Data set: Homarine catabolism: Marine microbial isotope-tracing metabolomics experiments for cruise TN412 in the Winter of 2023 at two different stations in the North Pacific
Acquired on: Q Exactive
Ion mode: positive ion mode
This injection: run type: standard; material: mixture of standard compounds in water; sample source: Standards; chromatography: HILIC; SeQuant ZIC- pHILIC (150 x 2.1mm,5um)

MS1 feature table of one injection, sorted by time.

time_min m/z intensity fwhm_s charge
23.26 473.901 2.8e4 73 -
23.27 192.954 5.4e4 116 -
23.27 496.917 3.2e4 53 -
23.27 88.024 3.0e4 8 -
23.27 503.912 2.5e4 30 -
23.29 203.007 3.3e4 50 -
23.31 191.957 5.2e4 53 -
23.31 247.960 3.5e4 32 -
23.31 396.970 3.4e4 78 -
23.32 216.005 1.1e5 117 -
23.32 141.005 6.5e4 84 -
23.32 142.002 6.0e4 69 -
23.34 314.001 5.7e4 118 -
23.35 143.030 2.3e5 126 -
23.35 314.998 5.6e4 100 -
23.37 124.051 2.6e4 9 -
23.40 87.092 7.7e4 7 -
23.41 94.546 9.0e4 33 -
23.44 167.047 7.6e4 20 -
23.46 175.054 2.6e4 14 -
23.48 116.989 1.1e5 59 -
23.48 90.092 9.9e4 189 -
23.49 118.986 3.4e4 25 -
23.51 73.532 4.6e4 48 -
23.51 116.953 3.1e4 30 -
23.54 83.038 9.3e4 26 -
23.58 120.024 6.1e4 51 -
23.65 84.056 1.6e5 165 -
23.65 88.024 4.9e4 12 -
23.66 126.103 7.5e4 5 -
23.66 130.097 2.6e4 7 -
23.72 111.092 1.6e5 7 -
23.72 155.093 2.7e4 27 -
23.74 128.082 4.9e4 6 -
23.79 140.004 2.0e5 22 -
23.79 61.048 5.1e4 30 -
23.80 149.082 2.6e4 56 -
23.82 88.023 3.5e4 7 -
23.82 129.127 2.6e4 10 -
23.83 83.039 4.0e4 13 -
